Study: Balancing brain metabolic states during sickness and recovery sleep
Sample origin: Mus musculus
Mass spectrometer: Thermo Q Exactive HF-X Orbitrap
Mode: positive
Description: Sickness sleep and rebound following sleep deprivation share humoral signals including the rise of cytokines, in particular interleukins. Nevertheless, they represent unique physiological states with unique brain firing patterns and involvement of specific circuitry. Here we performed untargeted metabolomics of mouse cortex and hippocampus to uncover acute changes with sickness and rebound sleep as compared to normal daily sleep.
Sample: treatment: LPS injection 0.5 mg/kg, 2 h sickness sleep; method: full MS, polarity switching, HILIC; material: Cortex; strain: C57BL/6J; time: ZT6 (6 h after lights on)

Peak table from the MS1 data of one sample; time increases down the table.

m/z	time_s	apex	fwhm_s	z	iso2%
124.087	1085	8.5e5	45	-	-
415.930	1085	3.3e5	142	-	-
196.002	1086	4.0e5	155	-	-
86.060	1087	1.2e6	18	-	-
88.232	1087	4.3e5	141	-	-
536.884	1087	4.1e5	117	-	-
88.233	1087	3.2e5	141	-	-
104.070	1091	4.4e6	5	-	-
176.966	1091	6.2e5	12	-	-
194.084	1092	4.8e6	26	-	-
213.098	1092	4.4e6	164	1	-
217.998	1092	3.7e6	33	-	-
194.001	1092	7.0e5	6	-	-
132.102	1093	2.5e6	35	-	-
176.967	1093	6.2e5	16	-	-
136.021	1094	1.4e6	588	-	-
98.984	1095	1.0e6	6	-	-
135.101	1096	2.9e6	17	-	-
195.001	1096	3.6e5	155	-	-
130.050	1100	3.2e6	16	-	-
194.019	1100	2.7e5	116	-	-
880.826	1101	7.1e5	125	-	-
178.975	1102	1.0e6	151	-	-
176.990	1102	6.3e5	47	-	-
113.060	1104	3.2e5	173	-	-
135.101	1105	2.8e6	20	-	-
114.066	1107	3.8e6	5	-	-
132.102	1107	2.2e6	19	-	-
704.862	1107	2.1e6	132	-	-
176.055	1107	1.6e6	29	-	-
369.961	1107	9.3e5	141	-	-
105.074	1107	2.6e5	141	-	-
158.961	1108	2.5e6	61	-	-
353.938	1109	9.1e5	141	-	-
176.967	1109	5.8e5	14	-	-
530.903	1109	3.5e5	124	-	-
196.080	1111	2.6e5	73	-	-
114.066	1112	3.7e6	10	-	-
213.095	1112	3.5e5	152	-	-
176.951	1113	3.7e5	16	-	-
176.967	1114	6.3e5	19	-	-
212.098	1118	1.1e6	6	-	-
98.984	1119	1.1e6	27	-	-
392.914	1120	2.9e5	131	-	-
104.071	1123	5.2e6	42	-	-
135.102	1123	3.4e6	8	-	-
124.097	1123	2.5e6	84	-	-
132.102	1123	2.2e6	27	-	-
86.060	1123	1.5e6	410	-	-
176.990	1123	6.3e5	26	-	-
176.055	1125	2.3e6	19	-	-
235.966	1125	1.6e6	103	-	-
259.966	1125	6.9e5	122	-	-
212.089	1125	4.6e5	63	-	-
374.904	1126	4.2e5	141	-	-
176.976	1127	7.6e5	19	1	-
212.101	1127	5.1e5	104	-	-
352.948	1127	3.9e5	48	-	-
194.003	1127	3.2e5	24	-	-
212.069	1128	4.1e5	67	-	-
135.101	1129	2.9e6	8	-	-
176.977	1130	2.8e5	12	-	-
550.868	1131	8.9e5	130	-	-
393.919	1131	4.3e5	81	-	-
904.784	1132	3.6e5	46	-	-
176.968	1134	4.8e5	14	-	-
176.991	1135	3.4e5	17	-	-
158.961	1136	2.6e6	9	-	-
354.939	1136	1.0e6	143	-	-
215.164	1136	7.9e5	383	-	-
552.857	1137	1.4e6	82	-	-
376.893	1137	1.1e6	87	-	-
728.822	1137	5.9e5	56	-	-
130.050	1138	5.2e6	66	1	-
143.107	1138	1.6e6	143	-	-
129.091	1138	1.0e6	173	1	-
176.967	1138	5.6e5	28	-	-
257.977	1138	4.0e5	158	-	-
217.180	1138	2.8e5	142	-	-
147.076	1138	2.6e5	168	-	-
212.090	1140	4.1e5	9	-	-
574.839	1140	2.9e5	67	-	-
88.039	1140	2.8e5	43	-	-
104.071	1141	4.7e6	10	-	-
194.084	1141	4.6e6	51	-	-
171.113	1141	3.1e6	82	-	-
394.891	1143	7.6e5	132	-	-
411.917	1143	4.0e5	123	-	-
574.826	1143	3.9e5	18	-	-
134.045	1144	9.8e5	43	-	-
158.045	1144	6.7e5	31	-	-
123.040	1144	4.3e5	166	-	-
119.040	1144	4.3e5	47	-	-
126.055	1144	3.0e5	61	-	-
176.055	1145	3.4e6	20	-	-
212.120	1145	4.2e5	22	-	-
114.066	1146	4.3e6	31	-	-
84.044	1146	6.1e5	111	-	-
111.080	1146	3.5e5	214	-	-
271.975	1146	3.2e5	41	-	-
148.060	1147	5.7e5	82	-	-
396.899	1147	4.5e5	22	-	-
398.875	1147	3.4e5	20	-	-
136.062	1148	2.4e6	129	1	-
212.090	1148	3.3e5	11	-	-
118.086	1149	4.5e6	8	-	-
254.948	1149	6.4e5	106	-	-
236.938	1149	4.4e5	41	-	-
143.040	1149	4.1e5	62	-	-
212.101	1149	3.5e5	19	-	-
253.964	1149	3.2e5	60	-	-
416.873	1149	3.1e5	24	-	-
104.071	1151	4.6e6	50	-	-
220.935	1153	8.4e5	20	-	-
223.063	1154	1.2e6	11	-	-
276.930	1154	5.1e5	19	-	-
122.081	1155	2.5e6	56	-	-
161.096	1155	7.2e5	14	1	-
236.909	1155	2.7e5	22	-	-
234.185	1156	7.6e5	11	1	-
280.162	1156	4.9e5	23	-	-
201.148	1156	4.0e5	9	-	-
220.133	1156	3.9e5	10	-	-
229.180	1156	3.0e5	9	-	-
310.201	1156	3.0e5	8	-	-
244.227	1156	2.9e5	8	-	-
327.253	1157	4.6e6	8	1	-
488.394	1157	4.4e6	7	1	5
132.102	1157	2.9e6	35	-	-
228.196	1157	1.3e6	9	1	-
419.315	1157	5.2e5	8	1	-
95.085	1157	3.8e5	50	-	-
544.457	1159	6.1e6	8	1	5
355.284	1159	5.5e6	9	1	-
663.453	1159	2.0e6	7	1	9
247.180	1159	1.7e6	9	1	-
383.315	1159	1.5e6	9	1	-
224.201	1159	9.1e5	8	1	-
680.479	1159	5.9e5	7	1	-
310.310	1159	4.8e5	8	1	-
275.175	1159	4.2e5	9	-	-
447.346	1159	4.0e5	7	1	-
282.279	1159	4.0e5	8	-	-
521.381	1159	3.4e5	9	1	-
537.355	1159	3.4e5	7	-	-
565.386	1159	3.3e5	8	-	-
230.248	1159	2.7e5	8	-	-
198.185	1159	2.6e5	8	-	-
209.190	1159	2.6e5	10	-	-
647.458	1160	1.7e6	8	1	14
233.190	1160	1.6e6	9	1	-
572.488	1160	1.1e6	10	1	-
250.180	1160	7.2e5	9	-	-
191.085	1160	6.0e5	8	1	-
228.232	1160	5.5e5	9	-	-
249.196	1160	4.8e5	9	-	-
200.201	1160	4.4e5	9	-	-
284.294	1160	3.6e5	42	-	-
222.185	1160	3.3e5	9	-	-
186.185	1160	3.2e5	9	-	-
256.263	1160	2.8e5	10	-	-
236.074	1161	3.7e5	8	-	-
219.047	1161	3.4e5	9	-	-
172.169	1161	3.4e5	10	-	-
210.185	1161	3.0e5	11	-	-
205.159	1162	2.8e5	11	-	-
144.982	1163	2.4e6	26	1	40
250.988	1163	1.1e6	9	-	-
268.014	1163	3.0e5	10	-	-
122.096	1164	6.1e5	13	-	-
124.087	1167	2.3e6	15	-	-
239.139	1169	2.7e6	7	-	-
195.113	1169	4.3e5	10	-	-
130.050	1172	3.0e6	101	-	-
128.107	1173	5.4e6	44	-	-
114.066	1175	4.4e6	10	-	-
194.085	1176	2.2e6	9	-	-
194.084	1179	2.1e6	23	-	-
202.180	1190	5.1e5	55	-	-
135.102	1193	3.1e6	62	-	-
876.801	1193	3.3e5	39	1	-
902.816	1196	1.3e6	36	1	22
239.139	1200	3.0e6	211	-	-
194.084	1202	1.6e6	8	-	-
194.084	1212	1.5e6	17	-	-
114.066	1214	5.1e6	40	-	-
124.087	1214	4.8e6	14	-	-
98.071	1216	8.4e5	5	-	-
112.087	1216	5.7e5	5	-	-
85.076	1216	5.3e5	5	-	-
110.071	1216	5.1e5	5	-	-
140.082	1216	4.3e5	5	-	-
97.076	1216	2.8e5	7	-	-
122.071	1216	2.6e5	5	-	-
114.066	1221	5.1e6	11	1	-
85.076	1224	5.5e5	6	-	-
125.071	1234	2.2e6	32	-	-
239.139	1235	3.6e6	36	-	-
85.076	1237	8.6e5	3	-	-
114.066	1238	5.4e6	22	-	-
